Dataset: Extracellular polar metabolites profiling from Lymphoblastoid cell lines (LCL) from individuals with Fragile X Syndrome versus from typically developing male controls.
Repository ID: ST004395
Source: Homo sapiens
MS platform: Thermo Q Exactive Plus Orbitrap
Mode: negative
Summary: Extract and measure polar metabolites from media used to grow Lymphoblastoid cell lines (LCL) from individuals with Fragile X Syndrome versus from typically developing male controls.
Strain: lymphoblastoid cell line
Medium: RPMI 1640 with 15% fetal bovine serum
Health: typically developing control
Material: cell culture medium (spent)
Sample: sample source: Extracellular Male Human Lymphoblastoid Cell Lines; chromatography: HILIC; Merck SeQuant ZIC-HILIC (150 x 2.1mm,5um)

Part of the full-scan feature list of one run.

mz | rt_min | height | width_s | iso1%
122.054 | 3.31 | 5.2e4 | 23 | -
367.028 | 3.31 | 5.0e4 | 16 | -
352.041 | 3.33 | 3.3e5 | 21 | -
398.034 | 3.33 | 1.7e5 | 17 | -
188.035 | 3.33 | 1.5e5 | 25 | -
113.023 | 3.33 | 6.2e4 | 28 | -
126.030 | 3.33 | 5.7e4 | 28 | -
168.077 | 3.33 | 5.2e4 | 6 | -
152.082 | 3.33 | 4.9e4 | 14 | -
92.013 | 3.33 | 4.6e4 | 20 | -
123.066 | 3.36 | 8.6e4 | 19 | -
136.998 | 3.36 | 6.1e4 | 14 | -
117.045 | 3.38 | 1.3e5 | 45 | -
227.104 | 3.38 | 1.3e5 | 39 | -
170.046 | 3.38 | 1.3e5 | 57 | -
94.040 | 3.38 | 1.1e5 | 17 | -
253.084 | 3.38 | 1.0e5 | 3 | -
131.043 | 3.38 | 1.0e5 | 60 | -
220.083 | 3.38 | 7.2e4 | 7 | -
207.088 | 3.38 | 7.2e4 | 28 | -
254.116 | 3.38 | 7.1e4 | 6 | -
246.100 | 3.38 | 7.0e4 | 7 | -
231.088 | 3.38 | 6.7e4 | 4 | -
268.095 | 3.38 | 6.2e4 | 52 | -
216.052 | 3.38 | 6.1e4 | 10 | -
194.056 | 3.38 | 5.6e4 | 12 | -
164.057 | 3.38 | 5.5e4 | 9 | -
242.068 | 3.38 | 5.4e4 | 4 | -
258.100 | 3.38 | 5.3e4 | 15 | -
283.095 | 3.38 | 4.7e4 | 7 | -
221.067 | 3.38 | 4.7e4 | 4 | -
174.022 | 3.41 | 1.2e5 | 19 | -
215.093 | 3.41 | 9.4e4 | 29 | -
115.919 | 3.41 | 5.2e4 | 49 | -
123.044 | 3.41 | 4.8e4 | 22 | -
423.123 | 3.41 | 4.7e4 | 20 | 26
225.089 | 3.43 | 3.2e5 | 4 | -
230.104 | 3.43 | 1.7e5 | 3 | -
197.057 | 3.43 | 6.7e4 | 12 | -
226.084 | 3.43 | 6.6e4 | 7 | -
124.059 | 3.43 | 6.2e4 | 15 | -
278.116 | 3.43 | 6.2e4 | 15 | -
257.079 | 3.43 | 6.1e4 | 19 | -
259.095 | 3.43 | 5.3e4 | 14 | -
199.081 | 3.43 | 5.2e4 | 9 | -
235.073 | 3.43 | 5.1e4 | 13 | -
244.120 | 3.43 | 4.9e4 | 7 | -
117.054 | 3.46 | 3.8e5 | 33 | -
142.050 | 3.46 | 5.3e4 | 32 | -
112.003 | 3.53 | 5.5e4 | 13 | -
146.965 | 3.55 | 4.5e5 | 41 | -
144.066 | 3.55 | 1.3e5 | 25 | -
328.152 | 3.58 | 1.2e5 | 33 | 13
167.978 | 3.58 | 9.7e4 | 10 | -
119.043 | 3.58 | 8.6e4 | 44 | -
139.075 | 3.58 | 7.3e4 | 19 | -
106.043 | 3.58 | 6.9e4 | 10 | -
186.066 | 3.58 | 6.5e4 | 10 | -
146.024 | 3.58 | 5.8e4 | 36 | -
115.002 | 3.58 | 5.7e4 | 17 | -
281.116 | 3.58 | 5.4e4 | 13 | -
155.045 | 3.58 | 5.3e4 | 35 | -
208.062 | 3.58 | 5.2e4 | 12 | -
175.098 | 3.58 | 5.1e4 | 13 | -
294.111 | 3.58 | 4.7e4 | 29 | -
108.019 | 3.60 | 4.3e5 | 13 | -
117.020 | 3.60 | 1.9e5 | 12 | -
189.067 | 3.60 | 1.2e5 | 28 | -
97.003 | 3.60 | 9.6e4 | 12 | -
187.073 | 3.60 | 9.5e4 | 71 | -
139.014 | 3.60 | 7.5e4 | 30 | -
100.998 | 3.60 | 7.4e4 | 16 | -
217.073 | 3.60 | 7.2e4 | 35 | -
190.061 | 3.60 | 7.2e4 | 12 | -
123.030 | 3.60 | 7.0e4 | 9 | -
106.043 | 3.60 | 6.8e4 | 10 | -
119.035 | 3.60 | 6.7e4 | 13 | -
174.041 | 3.60 | 6.7e4 | 12 | -
96.044 | 3.60 | 6.6e4 | 22 | -
93.027 | 3.60 | 5.8e4 | 6 | -
215.068 | 3.60 | 5.7e4 | 15 | -
72.992 | 3.60 | 5.7e4 | 29 | -
178.072 | 3.60 | 5.5e4 | 13 | -
192.077 | 3.60 | 5.5e4 | 6 | -
180.041 | 3.60 | 5.4e4 | 7 | -
88.003 | 3.60 | 5.2e4 | 6 | -
112.050 | 3.60 | 5.1e4 | 52 | -
152.082 | 3.60 | 5.1e4 | 13 | -
139.061 | 3.60 | 5.0e4 | 10 | -
194.056 | 3.60 | 4.8e4 | 10 | -
168.041 | 3.60 | 4.7e4 | 7 | -
149.071 | 3.60 | 4.6e4 | 15 | -
122.966 | 3.63 | 5.2e4 | 23 | -
379.143 | 3.63 | 4.8e4 | 36 | -
228.931 | 3.65 | 6.1e4 | 52 | -
103.998 | 3.65 | 5.6e4 | 62 | -
267.091 | 3.67 | 1.4e5 | 32 | -
134.912 | 3.70 | 5.7e4 | 64 | -
227.997 | 3.70 | 1.2e5 | 12 | 5
87.044 | 3.72 | 2.7e5 | 41 | -
133.991 | 3.72 | 8.6e4 | 13 | -
255.992 | 3.72 | 6.8e4 | 10 | -
193.061 | 3.75 | 6.3e4 | 19 | -
126.055 | 3.75 | 5.2e4 | 42 | -
194.045 | 3.77 | 2.9e5 | 14 | -
189.089 | 3.79 | 6.9e4 | 14 | -
217.084 | 3.79 | 5.5e4 | 20 | -
117.020 | 3.82 | 2.0e5 | 23 | -
158.054 | 3.82 | 1.1e5 | 23 | -
178.046 | 3.82 | 8.5e4 | 20 | -
108.032 | 3.82 | 7.9e4 | 22 | -
93.044 | 3.82 | 6.8e4 | 51 | -
123.030 | 3.82 | 6.8e4 | 27 | -
123.066 | 3.82 | 6.7e4 | 22 | -
218.068 | 3.82 | 6.7e4 | 45 | -
122.024 | 3.82 | 6.4e4 | 52 | -
141.029 | 3.82 | 6.0e4 | 45 | -
137.054 | 3.82 | 5.5e4 | 16 | -
102.055 | 3.82 | 5.0e4 | 28 | -
124.059 | 3.82 | 4.6e4 | 26 | -
135.066 | 3.84 | 2.0e5 | 56 | -
138.055 | 3.84 | 1.4e5 | 23 | -
137.046 | 3.84 | 1.1e5 | 13 | -
152.001 | 3.84 | 1.1e5 | 13 | -
84.019 | 3.84 | 9.8e4 | 6 | -
100.998 | 3.84 | 9.8e4 | 10 | -
126.018 | 3.84 | 7.0e4 | 27 | -
220.084 | 3.84 | 6.9e4 | 5 | -
231.100 | 3.84 | 5.9e4 | 14 | -
96.976 | 3.84 | 5.6e4 | 17 | -
125.071 | 3.84 | 5.4e4 | 51 | -
124.014 | 3.84 | 5.4e4 | 7 | -
195.067 | 3.84 | 5.3e4 | 12 | -
158.126 | 3.84 | 5.2e4 | 45 | -
162.892 | 3.84 | 5.1e4 | 10 | -
164.115 | 3.84 | 5.0e4 | 14 | -
344.130 | 3.85 | 7.2e4 | 9 | -
346.130 | 3.85 | 5.5e4 | 10 | -
212.002 | 3.87 | 1.2e5 | 13 | -
204.033 | 3.87 | 6.5e4 | 16 | -
353.049 | 3.87 | 4.0e5 | 3 | 21
526.166 | 3.87 | 5.0e4 | 6 | -
345.126 | 3.89 | 2.8e5 | 9 | -
166.050 | 3.89 | 2.1e5 | 17 | -
213.051 | 3.89 | 1.0e5 | 19 | -
267.992 | 3.89 | 1.4e5 | 13 | -
227.067 | 3.91 | 7.9e4 | 19 | -
180.077 | 3.91 | 7.6e4 | 29 | -
112.998 | 3.91 | 6.7e4 | 50 | -
124.039 | 3.91 | 4.7e4 | 12 | -
215.104 | 3.91 | 4.7e4 | 13 | -
146.046 | 3.94 | 9.2e4 | 13 | -
136.998 | 3.94 | 7.3e4 | 14 | -
197.057 | 3.94 | 7.1e4 | 6 | -
136.039 | 3.94 | 5.9e4 | 42 | -
122.054 | 3.94 | 5.0e4 | 19 | -
164.034 | 3.94 | 4.7e4 | 13 | -
255.089 | 3.99 | 1.9e5 | 22 | -
136.998 | 4.01 | 6.8e4 | 9 | -
181.994 | 4.01 | 6.4e4 | 13 | -
242.013 | 4.03 | 2.4e5 | 12 | 7
352.106 | 4.06 | 9.4e4 | 23 | -
190.061 | 4.06 | 6.6e4 | 20 | -
76.003 | 4.08 | 2.8e5 | 9 | -
188.093 | 4.08 | 1.4e5 | 53 | -
115.014 | 4.08 | 1.2e5 | 9 | -
76.987 | 4.08 | 1.1e5 | 6 | -
100.998 | 4.08 | 9.1e4 | 9 | -
73.016 | 4.08 | 6.8e4 | 39 | -
106.043 | 4.08 | 6.7e4 | 9 | -
168.041 | 4.08 | 6.6e4 | 26 | -
141.029 | 4.08 | 6.3e4 | 17 | -
72.992 | 4.08 | 5.8e4 | 9 | -
126.030 | 4.08 | 5.3e4 | 13 | -
199.081 | 4.08 | 5.3e4 | 27 | -
115.919 | 4.08 | 5.2e4 | 30 | -
109.003 | 4.08 | 5.1e4 | 12 | -
121.003 | 4.08 | 4.9e4 | 7 | -
186.040 | 4.11 | 1.5e5 | 20 | -
211.061 | 4.11 | 1.3e5 | 17 | -
72.008 | 4.11 | 4.7e4 | 20 | -
135.044 | 4.13 | 4.9e4 | 25 | -
117.019 | 4.16 | 9.9e4 | 6 | -
143.915 | 4.16 | 6.6e4 | 61 | -
227.997 | 4.18 | 2.4e5 | 14 | -
92.994 | 4.18 | 5.6e4 | 49 | -
104.042 | 4.18 | 4.6e4 | 10 | -
333.092 | 4.20 | 1.1e5 | 32 | -
240.871 | 4.20 | 5.8e4 | 30 | -
136.998 | 4.23 | 6.7e4 | 27 | -
181.017 | 4.23 | 6.2e4 | 16 | -
74.992 | 4.23 | 5.6e4 | 13 | -
156.066 | 4.23 | 4.8e4 | 12 | -
162.892 | 4.23 | 4.7e4 | 26 | -
289.102 | 4.25 | 4.7e5 | 29 | 22
118.926 | 4.25 | 8.7e4 | 68 | -
119.035 | 4.25 | 6.3e4 | 13 | -
249.063 | 4.28 | 3.4e5 | 13 | -
134.060 | 4.30 | 3.6e5 | 16 | -
89.013 | 4.30 | 1.4e5 | 7 | -
